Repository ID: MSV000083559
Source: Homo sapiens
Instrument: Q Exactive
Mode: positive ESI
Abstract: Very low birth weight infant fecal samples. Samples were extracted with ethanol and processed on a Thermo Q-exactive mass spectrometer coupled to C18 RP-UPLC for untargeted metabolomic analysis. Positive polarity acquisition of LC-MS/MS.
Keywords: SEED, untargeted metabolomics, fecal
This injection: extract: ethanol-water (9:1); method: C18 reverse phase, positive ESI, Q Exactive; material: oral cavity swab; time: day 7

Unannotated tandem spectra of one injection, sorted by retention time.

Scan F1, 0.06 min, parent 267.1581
Big peaks, over 50%: m/z 267.1559 209.1166
Mid-size peaks, 15 to 50%: m/z 249.1478 231.1379 99.0441
Small peaks, up to 15%: m/z 249.1139 244.8856 220.9053 220.8830 213.1270 207.0004 191.1062 189.1271 185.1324 173.0961 171.1162 167.1062 163.1118 159.0795 153.0912 149.0963 135.0797 133.1009 131.0851 127.0753 123.0801 121.1012 109.0647 105.0701 95.0855 81.0699 77.9108 76.0493 63.9561 59.0497

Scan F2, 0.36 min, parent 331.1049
Big peaks, over 50%: m/z 149.0599
Mid-size peaks, 15 to 50%: m/z 199.0602 181.0497 104.1071
Small peaks, up to 15%: m/z 331.1012 314.2069 303.0863 200.0634 182.0530 179.0340 163.0393 151.0391 146.0812 139.0392 136.0620 127.0392 126.0551 123.0443 105.0335 97.0282 85.0286

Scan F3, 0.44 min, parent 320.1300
Big peaks, over 50%: m/z 141.0547 109.0285
Mid-size peaks, 15 to 50%: m/z 85.0285
Small peaks, up to 15%: m/z 207.0661 180.0870 157.0497 145.0495 142.0581 127.0390 125.0233 110.0318 104.1070 99.0442 97.0285 91.0390 81.0337 69.0338 61.0288

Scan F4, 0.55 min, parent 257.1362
Big peaks, over 50%: m/z 257.1362
Small peaks, up to 15%: m/z 239.1272 239.0898 221.0815 199.0970 197.0803 178.1227 169.0497 167.0695 155.0708 153.0910 153.0548 140.0683 137.0599 127.0754 125.0599 123.0806 123.0441 121.0648 113.0597 111.0443 109.0647 109.0285 104.1069 99.0442 97.0649 97.0284 95.0856 95.0493 93.0700 87.0442 84.9600 83.0493 81.0701 71.0495 70.0655

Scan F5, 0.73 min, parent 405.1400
Big peaks, over 50%: m/z 405.1368
Mid-size peaks, 15 to 50%: m/z 343.1367
Small peaks, up to 15%: m/z 346.1198 345.1161 315.9091 276.7752 261.0936 151.0392 147.9530 140.0687 123.0443 113.0596 104.1070 77.0319

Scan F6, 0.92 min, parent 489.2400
Big peaks, over 50%: m/z 329.1270
Mid-size peaks, 15 to 50%: m/z 311.1160 205.0385 187.0280
Small peaks, up to 15%: m/z 330.1304 312.1195 217.0752 199.0645 169.0168 140.0682

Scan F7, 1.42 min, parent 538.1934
Big peaks, over 50%: m/z 303.0857
Mid-size peaks, 15 to 50%: m/z 304.0887 151.0390
Small peaks, up to 15%: m/z 339.1412 337.1012 297.1305 295.1152 285.0759 283.1512 267.1210 265.1154 193.0493 181.0499 165.0546 163.0391 139.0390 123.0439

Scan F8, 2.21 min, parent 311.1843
Big peaks, over 50%: m/z 311.1823 275.1637 251.1064 237.0909 225.0912 209.1170 165.0910 153.0910 125.0960 125.0596 123.0804 109.0648 107.0855 99.0440 95.0855 95.0491 93.0698 71.0494
Mid-size peaks, 15 to 50%: m/z 293.1742 181.1222 163.1116 151.0753 149.0960 145.1011 137.0960 135.0804 133.1011 127.0752 121.1011 119.0855 109.1011 105.0698 99.0804 97.0648 83.0492 81.0700

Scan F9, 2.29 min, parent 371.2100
Big peaks, over 50%: m/z 209.1171 183.1014 149.0962 127.0753 125.0960 125.0597 123.0804 111.0804 109.0648 107.0855 99.0440 95.0491
Mid-size peaks, 15 to 50%: m/z 337.1645 319.1538 317.1741 191.1068 179.1067 167.1068 165.0911 163.1118 153.0912 151.0754 145.1012 141.0912 139.0755 135.0804 121.1012 119.0855 109.1011 101.0596 97.0648 95.0855 93.0699 85.0649 83.0492 81.0700

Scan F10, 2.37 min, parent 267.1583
Big peaks, over 50%: m/z 267.1565 69.0338
Mid-size peaks, 15 to 50%: m/z 249.1480 249.1119 231.1378 209.1172 207.1379 191.1066 189.1274 181.1223 163.1117 149.0961 145.1012 137.0961 131.0855 125.0961 123.0804 121.1011 119.0856 109.0648 107.0855 105.0699 99.0441 97.0648 95.0855 95.0491 93.0699 85.0649 81.0700
Small peaks, up to 15%: m/z 171.1167 165.1274 147.1168 133.1011 111.0804 109.1012 71.0494

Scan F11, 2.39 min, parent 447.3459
Big peaks, over 50%: m/z 153.0911 143.1069 127.0753 125.0961 123.0803 109.0649 107.0855 99.0441 95.0492
Mid-size peaks, 15 to 50%: m/z 209.1172 195.1015 183.1016 167.1065 165.0912 155.1065 151.0760 149.0961 149.0598 141.0908 137.0960 135.0804 133.1013 127.1115 125.0599 121.1011 121.0647 111.0804 104.1071 97.0648 95.0856 93.0698 85.0649 83.0492 81.0701 71.0493 59.0495

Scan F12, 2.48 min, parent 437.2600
Big peaks, over 50%: m/z 437.2571
Small peaks, up to 15%: m/z 321.1304 249.1115 245.1379 227.1266 167.0703 165.0910 153.0912 151.0753 149.0961 141.0911 139.0756 137.0962 137.0595 135.0805 133.1011 127.0756 125.0960 123.0804 121.0648 111.0804 109.1012 109.0648 107.0855 107.0490 105.0699 99.0440 97.0649 95.0855 95.0492 93.0698 85.0648 83.0493 81.0700 67.0546 59.0496

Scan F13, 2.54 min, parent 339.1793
Big peaks, over 50%: m/z 339.1771 153.0911 135.0804 125.0961 123.0804 111.0804 109.0648 107.0854 99.0440 95.0855 95.0491 93.0699
Mid-size peaks, 15 to 50%: m/z 321.1682 303.1941 303.1576 181.0860 165.0910 163.0753 151.0755 149.0962 147.1168 141.0910 139.0753 137.0961 133.1011 127.1117 127.0753 125.0598 121.1011 121.0648 119.0856 105.0698 97.0648 85.0648 81.0700 71.0494

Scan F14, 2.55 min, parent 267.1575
Big peaks, over 50%: m/z 267.1567 249.1483 99.0440
Mid-size peaks, 15 to 50%: m/z 231.1380 209.1174 207.1380 191.1067 189.1273 171.1167 167.1067 163.1117 161.0962 149.0961 147.1167 145.1013 135.0803 133.1011 127.0753 125.0597 123.0804 121.1011 121.0648 119.0855 111.0804 109.0648 107.0854 105.0699 101.0597 97.0648 95.0855 95.0491 93.0699 85.0648 83.0493 81.0700 71.0494

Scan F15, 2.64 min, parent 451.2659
Big peaks, over 50%: m/z 451.2661
Small peaks, up to 15%: m/z 433.2658 393.1814 335.1831 335.1458 309.1312 251.1244 245.1382 235.0944 231.1212 227.1275 213.1115 191.1050 189.1119 183.1019 165.0910 153.0910 151.0753 135.0805 133.1011 125.0961 123.0804 111.0804 109.1013 109.0647 107.0855 99.0440 97.1012 97.0648 95.0856 95.0492 93.0698 85.0648 83.0856 81.0700 59.0496

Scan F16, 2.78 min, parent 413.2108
Big peaks, over 50%: m/z 413.2144
Mid-size peaks, 15 to 50%: m/z 351.2165 209.1172 183.1017 167.1068 165.0910 155.1066 153.0910 149.0961 143.1067 135.0804 127.1117 127.0754 125.0961 123.0805 121.1012 109.1013 109.0649 107.0856 99.0441 97.0648 95.0855 95.0491 93.0699 85.0649 81.0700 71.0494
Small peaks, up to 15%: m/z 293.1742 163.1118 151.0756 137.0961 133.1013 125.0598 119.0856 111.0805 83.0492

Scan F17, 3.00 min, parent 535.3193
Big peaks, over 50%: m/z 535.3179
Mid-size peaks, 15 to 50%: m/z 419.2474 309.1662 227.1280 213.1118 189.1122 149.0962 143.1068 135.0804 133.1012 125.0962 123.0804 121.1012 109.1011 109.0648 107.0856 99.0442 97.1011 97.0648 95.0855 95.0491 93.0700 83.0857 83.0493 59.0496
Small peaks, up to 15%: m/z 335.1832 251.1254 245.1369 165.0910 153.0911 127.0756 121.0650 119.0861 111.0807 81.0699 71.0494

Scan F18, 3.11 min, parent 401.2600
Big peaks, over 50%: m/z 125.0961 123.0804 121.1012 111.0805 109.1012 109.0648 107.0855 99.0440 97.0648 95.0855 95.0491 93.0699 81.0700 71.0494
Mid-size peaks, 15 to 50%: m/z 183.1017 179.1066 167.1066 165.0910 163.1116 155.1065 153.0911 151.1119 149.0961 141.0910 139.1118 137.0960 135.0804 133.1012 127.1116 125.0598 119.0855 99.0804 97.1012 85.0649 83.0856 55.0547

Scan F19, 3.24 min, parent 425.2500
Big peaks, over 50%: m/z 425.2545
Mid-size peaks, 15 to 50%: m/z 183.1023 167.1068 165.0909 163.1118 159.1167 155.1067 153.0911 149.0961 145.1013 137.0962 135.0804 133.1012 127.1118 127.0752 125.0961 123.0803 121.1012 119.0854 111.0804 109.1011 109.0648 107.0855 101.0597 99.0805 99.0441 97.0648 95.0855 95.0491 93.0699 85.0649 83.0856 83.0492 81.0700 71.0494 59.0496

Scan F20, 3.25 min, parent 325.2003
Big peaks, over 50%: m/z 325.1977 307.1887 289.1784 191.1066 165.1275 161.0962 137.0961 135.0804 125.0960 123.0804 109.1012 109.0648 107.0855 99.0804 99.0440 95.0855 93.0699 81.0700 71.0858
Mid-size peaks, 15 to 50%: m/z 271.1678 163.1116 155.1066 153.0909 149.0961 145.1011 133.1012 127.1117 121.1011 119.0854 111.0804 105.0699 97.0648 95.0491 85.0648 83.0492 71.0494

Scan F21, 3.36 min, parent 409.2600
Big peaks, over 50%: m/z 409.2589
Mid-size peaks, 15 to 50%: m/z 125.0961 107.0855 99.0440 95.0855
Small peaks, up to 15%: m/z 257.0442 205.1223 183.1020 165.0908 163.1118 155.1069 153.0910 149.0961 147.1167 145.1012 137.0962 135.0804 133.1011 127.1118 127.0754 123.0804 121.1011 119.0855 111.0803 109.1012 109.0648 105.0699 99.0805 97.0647 95.0492 93.0699 85.0648 83.0493 81.0700 71.0494 59.0496

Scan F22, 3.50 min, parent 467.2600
Big peaks, over 50%: m/z 467.2560
Mid-size peaks, 15 to 50%: m/z 223.1324 205.1225 183.1017 167.1070 165.0910 163.1116 149.0962 147.1169 137.0963 135.0804 133.1012 127.1118 127.0752 125.0961 125.0597 123.0805 121.1013 119.0855 111.0804 109.1011 109.0648 107.0855 105.0698 99.0440 97.0648 95.0855 95.0492 93.0699 85.0649 81.0700 71.0496
Small peaks, up to 15%: m/z 159.1165 145.1013 101.0597 83.0492

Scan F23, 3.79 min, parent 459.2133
Big peaks, over 50%: m/z 125.0961 125.0597 123.0804 121.1012 109.1012 107.0855 99.0439 97.0647 95.0855 95.0491 93.0699 81.0700 69.0701 59.0496
Mid-size peaks, 15 to 50%: m/z 441.2052 427.1896 263.2365 183.1020 161.0598 149.0600 145.1014 135.1167 133.1010 127.1118 119.0855 111.0804 109.0648 99.0804 97.1011 85.0649 83.0857 83.0493 71.0494 67.0545 57.0704 55.0547

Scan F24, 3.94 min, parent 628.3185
Big peaks, over 50%: m/z 575.2798 227.1277 223.0753 187.1118 133.0648 125.0961 109.1012 107.0855 107.0492 99.0441 95.0856 93.0699 81.0700 59.0496
Mid-size peaks, 15 to 50%: m/z 305.1528 279.1372 239.0704 224.0821 165.0909 163.1117 151.1118 147.0805 145.1013 135.1170 123.0805 121.1012 121.0647 119.0855 109.0648 105.0698 97.0646 95.0492 85.0649 83.0492 71.0494 67.0545

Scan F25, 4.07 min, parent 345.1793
Big peaks, over 50%: m/z 345.1780
Mid-size peaks, 15 to 50%: m/z 289.1169 163.0753 149.0597 133.1011 125.0960 121.1011 111.0804 109.1012 107.0855 97.1011 95.0855 93.0698 83.0856 81.0700 69.0702
Small peaks, up to 15%: m/z 309.2397 223.1693 155.1063 151.1117 147.1167 139.1118 135.0803 123.0804 119.0856 111.1167 105.0699 105.0335 99.0805 97.0647 83.0493 71.0858 71.0494 67.0546 57.0704 55.0547

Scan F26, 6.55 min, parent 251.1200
Big peaks, over 50%: m/z 175.1483 87.0442 81.0700 59.0496
Mid-size peaks, 15 to 50%: m/z 70.0477

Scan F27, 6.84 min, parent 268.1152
Big peaks, over 50%: m/z 186.1125 172.0970 101.0597 90.9767 87.0441
Mid-size peaks, 15 to 50%: m/z 268.1149 158.9643
Small peaks, up to 15%: m/z 209.1169 208.0947 194.0788 187.1160 173.1005 132.9870 98.9841 86.0599 73.0285

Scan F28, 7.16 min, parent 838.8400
Big peaks, over 50%: m/z 226.9515
Mid-size peaks, 15 to 50%: m/z 158.9640 90.9766
Small peaks, up to 15%: m/z 579.1451 558.9769 530.9424 430.9135 362.9276 280.7895 143.1378 130.9400 85.9525 81.0701 59.0498

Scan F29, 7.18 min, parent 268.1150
Big peaks, over 50%: m/z 186.1125 172.0969 101.0597 90.9767 87.0441
Mid-size peaks, 15 to 50%: m/z 268.1148
Small peaks, up to 15%: m/z 208.0947 194.0789 187.1158 173.0996 158.9641 132.9872 102.0629 98.9840 86.0600 73.0286

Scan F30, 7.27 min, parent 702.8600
Big peaks, over 50%: m/z 226.9514 158.9640
Mid-size peaks, 15 to 50%: m/z 90.9766
Small peaks, up to 15%: m/z 362.9276 353.3181 294.9381 59.0496

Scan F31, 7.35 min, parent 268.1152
Big peaks, over 50%: m/z 186.1125 172.0968 101.0597 90.9766
Mid-size peaks, 15 to 50%: m/z 268.1155 158.9639 87.0441
Small peaks, up to 15%: m/z 208.0942 194.0786 187.1163 173.1005 132.9873 102.0631 98.9843 86.0601 73.0285

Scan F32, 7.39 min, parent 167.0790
Big peaks, over 50%: m/z 124.0869 87.0441
Mid-size peaks, 15 to 50%: m/z 167.0795 125.0823
Small peaks, up to 15%: m/z 148.0866 125.1071 125.0905 125.0712 109.0758 88.0473 84.0445

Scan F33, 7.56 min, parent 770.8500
Big peaks, over 50%: m/z 226.9514
Mid-size peaks, 15 to 50%: m/z 158.9642 90.9766
Small peaks, up to 15%: m/z 569.2361 430.9158 407.6666 368.7324 362.9273 317.7372 227.9540 185.9468 111.0264

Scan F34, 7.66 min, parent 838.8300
Big peaks, over 50%: m/z 226.9516 158.9641
Mid-size peaks, 15 to 50%: m/z 362.9274 90.9766
Small peaks, up to 15%: m/z 430.9129 294.9392 227.9543 117.0912 59.0496

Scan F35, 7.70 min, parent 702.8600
Big peaks, over 50%: m/z 226.9515 158.9641 90.9766
Small peaks, up to 15%: m/z 430.9132 362.9264 294.9381 227.9549

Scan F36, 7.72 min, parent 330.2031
Big peaks, over 50%: m/z 207.1241 165.1135 124.0869
Mid-size peaks, 15 to 50%: m/z 166.0976
Small peaks, up to 15%: m/z 266.8728 230.1397 208.1272 166.1164 148.0869 125.0903 125.0711 87.0442 83.0605

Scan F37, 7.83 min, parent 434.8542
Big peaks, over 50%: m/z 220.9349 90.9766
Mid-size peaks, 15 to 50%: m/z 288.9225
Small peaks, up to 15%: m/z 266.9109 248.9006 71.8803

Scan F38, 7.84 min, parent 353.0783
Big peaks, over 50%: m/z 230.1399
Mid-size peaks, 15 to 50%: m/z 248.9008 124.0871
Small peaks, up to 15%: m/z 266.9108 231.1432 220.9057 193.7827 148.0871 90.9768

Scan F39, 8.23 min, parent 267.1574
Big peaks, over 50%: m/z 267.1566
Mid-size peaks, 15 to 50%: m/z 249.1490 209.1171 99.0440
Small peaks, up to 15%: m/z 249.1850 244.8860 231.1373 213.1273 207.1389 191.1065 189.1277 173.0959 167.1064 153.0913 149.0961 145.1012 127.0754 125.0592 123.0802 121.1013 121.0646 119.0853 111.0802 109.1011 109.0645 107.0855 101.0597 95.0856 95.0488 93.0698 85.0647 83.0494 81.0699 71.0493 67.0547 59.0496

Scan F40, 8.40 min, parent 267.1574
Big peaks, over 50%: m/z 267.1565
Mid-size peaks, 15 to 50%: m/z 249.1470 209.1172 99.0440
Small peaks, up to 15%: m/z 244.8864 231.1386 210.1217 207.1378 191.1066 189.1272 173.0958 171.1169 167.1063 163.1116 153.0910 151.0750 149.0961 145.1011 135.0806 131.0857 127.0753 125.0594 123.0804 121.1010 119.0856 111.0805 109.0648 107.0855 101.0596 99.0800 97.0651 95.0856 93.0697 81.0698 71.0496 59.0495

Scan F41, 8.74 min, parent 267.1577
Big peaks, over 50%: m/z 267.1563
Mid-size peaks, 15 to 50%: m/z 209.1173 99.0440
Small peaks, up to 15%: m/z 249.1480 231.1375 213.1271 210.1215 207.1388 203.1423 191.1063 189.1269 173.0961 167.1063 163.1110 161.1324 149.0957 145.1011 135.0799 133.1008 131.0854 125.0590 123.0803 121.1011 119.0851 111.0803 109.1015 109.0647 107.0857 101.0594 99.0801 97.0647 93.0698 83.0491 81.0699 71.0493 59.0495

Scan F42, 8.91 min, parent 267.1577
Big peaks, over 50%: m/z 267.1566
Mid-size peaks, 15 to 50%: m/z 249.1479 209.1177 99.0441
Small peaks, up to 15%: m/z 237.9080 231.1379 207.1379 191.1065 189.1272 185.1322 173.0960 171.1168 167.1064 163.1120 151.0757 149.0962 145.1006 135.0798 127.0751 125.0961 125.0596 123.0805 121.1010 121.0648 119.0852 111.0806 109.0645 107.0855 101.0599 97.0649 95.0856 95.0493 93.0697 81.0700 71.0495 59.0495
